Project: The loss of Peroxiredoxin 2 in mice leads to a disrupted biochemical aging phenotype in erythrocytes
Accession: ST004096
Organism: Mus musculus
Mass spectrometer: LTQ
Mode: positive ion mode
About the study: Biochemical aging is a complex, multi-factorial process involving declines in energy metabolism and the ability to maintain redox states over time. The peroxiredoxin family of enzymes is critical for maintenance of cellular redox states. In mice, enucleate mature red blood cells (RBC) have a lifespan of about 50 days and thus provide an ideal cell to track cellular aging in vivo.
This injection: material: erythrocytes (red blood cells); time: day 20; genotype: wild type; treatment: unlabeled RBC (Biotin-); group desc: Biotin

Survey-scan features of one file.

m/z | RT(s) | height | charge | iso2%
250.2 | 221 | 1.4e4 | - | -
610.1 | 221 | 6.4e3 | - | -
810.2 | 221 | 6.4e3 | - | -
374.3 | 221 | 6.2e3 | - | -
176.1 | 222 | 2.6e4 | - | -
347.1 | 222 | 6.6e3 | - | -
319.1 | 223 | 2.0e4 | - | -
410.7 | 223 | 1.9e4 | - | -
409.2 | 223 | 1.3e4 | - | -
520.1 | 223 | 6.4e3 | - | -
368.4 | 223 | 6.1e3 | - | -
408.4 | 224 | 2.3e4 | - | -
355.2 | 224 | 6.3e3 | - | -
611.0 | 224 | 6.0e3 | - | -
162.1 | 224 | 1.7e4 | - | -
439.1 | 224 | 9.8e3 | - | -
390.2 | 224 | 6.1e3 | - | -
410.3 | 225 | 1.4e4 | - | -
536.0 | 225 | 6.1e3 | - | -
143.2 | 225 | 2.9e4 | - | -
103.2 | 225 | 2.8e4 | - | -
240.1 | 226 | 4.4e4 | - | -
160.2 | 226 | 2.1e4 | - | -
231.1 | 226 | 1.6e4 | - | -
810.8 | 226 | 8.6e3 | - | -
441.2 | 226 | 6.2e3 | - | -
321.1 | 226 | 4.3e4 | 1 | -
423.3 | 226 | 2.7e4 | 1 | -
257.1 | 226 | 1.8e4 | - | -
415.1 | 226 | 1.4e4 | - | -
406.4 | 226 | 8.1e3 | - | -
373.3 | 226 | 7.0e3 | - | -
618.7 | 226 | 6.9e3 | - | -
315.3 | 227 | 2.6e4 | - | -
413.3 | 227 | 1.3e4 | - | -
414.4 | 227 | 8.6e3 | - | -
372.2 | 227 | 6.8e3 | - | -
430.3 | 227 | 2.7e4 | 1 | -
432.5 | 227 | 9.8e3 | - | -
329.1 | 227 | 1.5e4 | - | -
